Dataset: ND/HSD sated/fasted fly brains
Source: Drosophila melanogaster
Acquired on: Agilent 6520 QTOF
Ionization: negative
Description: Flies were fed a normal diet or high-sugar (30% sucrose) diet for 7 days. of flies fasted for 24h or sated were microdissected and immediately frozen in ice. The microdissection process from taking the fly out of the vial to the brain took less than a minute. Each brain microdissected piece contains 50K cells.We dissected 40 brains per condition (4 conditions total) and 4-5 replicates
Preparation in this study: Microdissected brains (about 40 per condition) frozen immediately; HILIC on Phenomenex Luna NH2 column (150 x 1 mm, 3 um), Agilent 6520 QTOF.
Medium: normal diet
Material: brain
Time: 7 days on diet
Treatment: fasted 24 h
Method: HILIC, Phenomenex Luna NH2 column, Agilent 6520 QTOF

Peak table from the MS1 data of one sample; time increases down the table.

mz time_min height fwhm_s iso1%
394.856 12.48 7.0e2 19 -
492.813 12.49 6.9e2 15 -
304.860 12.51 1.1e3 12 -
238.957 12.51 9.1e2 17 -
534.808 12.51 7.6e2 24 -
362.891 12.53 9.3e2 14 -
440.871 12.53 9.1e2 14 -
176.926 12.53 7.6e2 12 -
354.857 12.54 1.3e3 25 -
440.944 12.54 1.1e3 20 -
546.833 12.54 6.9e2 17 -
344.942 12.56 1.4e3 9 -
164.972 12.56 1.0e3 8 -
450.821 12.56 7.8e2 9 -
322.962 12.56 6.9e2 13 -
360.982 12.56 6.8e2 5 -
310.930 12.58 1.8e3 18 -
340.988 12.58 1.6e3 27 -
450.827 12.58 9.3e2 20 -
458.825 12.58 7.8e2 13 -
516.945 12.59 1.2e3 14 -
512.831 12.61 7.5e2 29 -
578.776 12.61 6.9e2 8 -
288.896 12.63 9.6e2 11 -
456.843 12.63 7.5e2 19 -
540.813 12.63 7.0e2 6 -
143.107 12.64 8.8e2 48 -
444.970 12.64 6.6e2 7 -
358.944 12.66 1.5e3 32 -
150.018 12.66 7.7e2 11 -
171.138 12.66 7.2e2 10 -
176.046 12.68 1.2e3 13 -
220.947 12.68 7.7e2 10 -
310.927 12.69 1.6e3 16 -
434.857 12.69 8.7e2 12 -
174.955 12.69 7.5e2 9 -
418.912 12.69 6.6e2 8 -
344.951 12.71 1.4e3 11 -
392.856 12.71 1.2e3 32 -
120.036 12.71 6.8e2 14 -
